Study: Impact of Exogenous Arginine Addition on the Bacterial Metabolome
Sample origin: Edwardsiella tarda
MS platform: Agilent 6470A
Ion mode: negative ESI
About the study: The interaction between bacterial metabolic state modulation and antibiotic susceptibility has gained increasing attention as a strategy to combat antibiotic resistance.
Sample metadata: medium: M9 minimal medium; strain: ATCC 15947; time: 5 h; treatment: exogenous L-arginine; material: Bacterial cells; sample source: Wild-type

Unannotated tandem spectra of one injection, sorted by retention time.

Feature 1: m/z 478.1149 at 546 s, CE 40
strong (>30%): 267.233
weak (<5%): 78.958 253.217

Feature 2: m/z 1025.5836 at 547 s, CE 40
strong (>30%): 152.995 78.958 217.784 267.234 1025.583 560.299
medium (5-30%): 96.968 253.217 993.551 457.168 844.720 153.834 633.252 231.219

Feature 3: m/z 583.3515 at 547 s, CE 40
strong (>30%): 267.233
medium (5-30%): 174.955 583.351 217.835 146.960 242.943 78.958
weak (<5%): 152.995 217.801 268.238 217.869

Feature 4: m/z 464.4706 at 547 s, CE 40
strong (>30%): 267.233
weak (<5%): 78.958 268.236

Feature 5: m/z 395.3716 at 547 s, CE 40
strong (>30%): 227.201
medium (5-30%): 167.010 78.958 110.984 228.205

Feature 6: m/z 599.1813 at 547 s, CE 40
strong (>30%): 227.201 267.233 395.221
medium (5-30%): 463.206 78.958 112.984 222.941 152.995 167.011 268.236 464.276 165.008

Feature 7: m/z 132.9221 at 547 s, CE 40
strong (>30%): 115.920
medium (5-30%): 132.922 116.919 117.917 100.932

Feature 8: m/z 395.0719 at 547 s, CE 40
strong (>30%): 227.201
medium (5-30%): 167.011 78.958 110.984

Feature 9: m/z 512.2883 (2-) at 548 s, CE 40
strong (>30%): 267.233 512.291 152.995
medium (5-30%): 78.958 253.216 218.191 757.348 218.152 268.237 255.234 224.865 387.181
weak (<5%): 422.033 319.584 255.305 224.843 95.408 168.976 78.362

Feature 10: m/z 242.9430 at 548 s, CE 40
strong (>30%): 174.955 146.960
medium (5-30%): 118.965
weak (<5%): 160.976

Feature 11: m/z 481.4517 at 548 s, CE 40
strong (>30%): 253.217
medium (5-30%): 152.995 78.958
weak (<5%): 254.221 227.032

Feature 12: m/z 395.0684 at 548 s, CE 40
strong (>30%): 227.202
medium (5-30%): 167.011 78.958 110.984

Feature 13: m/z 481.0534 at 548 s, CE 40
strong (>30%): 253.217
medium (5-30%): 152.995 78.958 217.949
weak (<5%): 227.032

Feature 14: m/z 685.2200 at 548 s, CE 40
strong (>30%): 253.217 481.259 152.995
medium (5-30%): 78.958 224.846 310.954 227.032 224.868 374.902 432.793 89.005 66.935

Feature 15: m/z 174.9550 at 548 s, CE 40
strong (>30%): 146.960 118.965
medium (5-30%): 174.955 160.976

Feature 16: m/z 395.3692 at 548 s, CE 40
strong (>30%): 227.201
medium (5-30%): 167.010 78.958 110.984
weak (<5%): 228.205

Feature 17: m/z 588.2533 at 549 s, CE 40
strong (>30%): 255.233 112.984 452.277
medium (5-30%): 248.959 217.825 316.946 520.262 78.958 180.973 217.781
weak (<5%): 440.372 76.107 196.038

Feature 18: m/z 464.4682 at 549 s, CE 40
strong (>30%): 267.233
medium (5-30%): 78.958
weak (<5%): 196.037 268.236

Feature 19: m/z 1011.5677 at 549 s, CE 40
strong (>30%): 152.995 78.958
medium (5-30%): 253.216 1011.567 267.233 560.302 546.281 224.850
weak (<5%): 798.163 823.876

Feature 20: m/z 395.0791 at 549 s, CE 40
strong (>30%): 227.201
medium (5-30%): 167.010 78.958 110.984

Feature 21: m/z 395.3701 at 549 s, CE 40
strong (>30%): 227.201
medium (5-30%): 167.010 78.958 110.984
weak (<5%): 228.205

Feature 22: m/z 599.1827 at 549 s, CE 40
strong (>30%): 227.201 267.233 218.139 395.219
medium (5-30%): 463.204 78.958 167.010 112.984 152.995 267.201 464.277 110.984
weak (<5%): 306.122 113.895 418.964 558.965 246.106 366.179 347.186

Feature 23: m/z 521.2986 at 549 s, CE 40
strong (>30%): 112.984 267.233 256.236 453.281 255.232 248.960 464.277
medium (5-30%): 78.958 521.300 152.995 316.947 180.973 196.036 218.146 218.108 140.011
weak (<5%): 452.276 256.205 214.047 227.200 218.180

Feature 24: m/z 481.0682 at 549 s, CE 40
strong (>30%): 253.217
medium (5-30%): 152.995 78.958
weak (<5%): 227.032

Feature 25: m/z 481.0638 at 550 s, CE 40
strong (>30%): 253.217
medium (5-30%): 152.995 78.958
weak (<5%): 227.032

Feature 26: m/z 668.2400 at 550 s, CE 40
strong (>30%): 267.233 464.279
medium (5-30%): 532.267 78.958 196.037 112.984 464.212 268.236 124.889 57.961

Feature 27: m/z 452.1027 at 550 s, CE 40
strong (>30%): 255.233
weak (<5%): 78.958

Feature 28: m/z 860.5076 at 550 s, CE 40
strong (>30%): 267.233 464.277 227.201 78.958
medium (5-30%): 395.222 152.995 112.984 255.234 378.365 268.237 214.050 248.961 136.062 127.841

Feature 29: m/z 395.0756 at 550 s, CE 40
strong (>30%): 227.201
medium (5-30%): 167.010 78.958 110.984

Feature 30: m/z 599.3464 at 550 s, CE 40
strong (>30%): 267.233 227.201
medium (5-30%): 599.347 464.278 395.219 78.958 463.207 112.984 217.791 217.753 152.995 167.010 219.117 532.265 219.096 418.959 196.037
weak (<5%): 110.984 219.138

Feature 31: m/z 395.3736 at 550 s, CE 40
strong (>30%): 227.201
medium (5-30%): 167.010 78.958 110.984 228.205

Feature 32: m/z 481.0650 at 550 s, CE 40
strong (>30%): 253.217
medium (5-30%): 152.995 78.958
weak (<5%): 227.033

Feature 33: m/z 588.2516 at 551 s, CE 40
strong (>30%): 112.984 255.232 248.960 452.277
medium (5-30%): 316.947 180.972 78.958 520.269 267.233 441.747 309.213 381.789

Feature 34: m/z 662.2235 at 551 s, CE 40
strong (>30%): 78.958 164.926 254.219 548.235 255.225 491.205 334.867 526.904
medium (5-30%): 194.149 137.073

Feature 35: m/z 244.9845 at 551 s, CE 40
strong (>30%): 180.988 204.990 244.981 216.989 224.996 176.997 115.920 236.854 77.999 114.016

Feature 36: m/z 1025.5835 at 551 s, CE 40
strong (>30%): 152.995 78.958 267.232 1025.588 560.300
medium (5-30%): 220.818 220.791 993.568 253.217 96.968 204.950 729.472 89.922
weak (<5%): 545.370 174.015 191.171

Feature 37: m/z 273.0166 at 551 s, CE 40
strong (>30%): 232.983 252.990 224.854 220.794 204.989 224.876 227.200 69.023

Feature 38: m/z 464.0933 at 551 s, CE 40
strong (>30%): 267.233
medium (5-30%): 78.958 196.037
weak (<5%): 140.010

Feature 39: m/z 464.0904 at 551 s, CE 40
strong (>30%): 267.234
medium (5-30%): 78.958 196.037
weak (<5%): 140.011

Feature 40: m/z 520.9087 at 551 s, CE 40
strong (>30%): 255.233 112.984 267.233 452.278 248.960
medium (5-30%): 464.277 78.958 218.120 180.972 219.107 316.947 196.037 152.995 256.236 219.128 218.156 453.282
weak (<5%): 140.011 253.219 219.087 196.894 218.086 214.048 227.202

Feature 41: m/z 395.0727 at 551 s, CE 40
strong (>30%): 227.201
medium (5-30%): 167.010 78.958 110.984

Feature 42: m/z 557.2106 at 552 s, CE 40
strong (>30%): 253.217 421.236
medium (5-30%): 489.216 217.936 219.102 219.123 217.971 78.958 167.010
weak (<5%): 185.022 219.081 217.902 219.150 152.995 112.984 148.956

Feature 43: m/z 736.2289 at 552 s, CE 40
strong (>30%): 267.233 218.125 464.277 532.265 112.984
medium (5-30%): 78.958 196.037 218.151 679.580 546.891 396.887 629.214 89.999 603.738
weak (<5%): 268.232 172.193

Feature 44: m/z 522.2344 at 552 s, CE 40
strong (>30%): 267.233 464.277 152.995 78.958
medium (5-30%): 268.235 522.240 465.282 196.038 112.985 421.237 267.265
weak (<5%): 113.988 140.011 219.007 440.157 214.049 229.829 129.990

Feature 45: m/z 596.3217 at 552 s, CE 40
strong (>30%): 267.233 596.322 217.799 464.281
medium (5-30%): 152.994 217.761 78.958 218.868 218.847 196.039 218.826 217.830 357.665 357.120 217.858 70.073

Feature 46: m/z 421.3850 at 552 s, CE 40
strong (>30%): 253.217
medium (5-30%): 254.221

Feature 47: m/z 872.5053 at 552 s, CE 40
strong (>30%): 152.995 267.233 407.220 78.958 464.278
medium (5-30%): 112.985 196.037 224.850 248.959 253.216 532.268 164.124 285.186

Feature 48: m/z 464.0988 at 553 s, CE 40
strong (>30%): 267.233
medium (5-30%): 78.958 196.037
weak (<5%): 140.011

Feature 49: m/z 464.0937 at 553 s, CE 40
strong (>30%): 267.234
medium (5-30%): 78.958 196.037
weak (<5%): 140.011

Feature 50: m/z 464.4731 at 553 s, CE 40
strong (>30%): 267.233
medium (5-30%): 78.958 196.037 268.236
weak (<5%): 140.011

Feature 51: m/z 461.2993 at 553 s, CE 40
strong (>30%): 218.325 218.297
medium (5-30%): 303.446 409.533 58.414 89.421 166.304 118.678 84.169 51.272 88.391
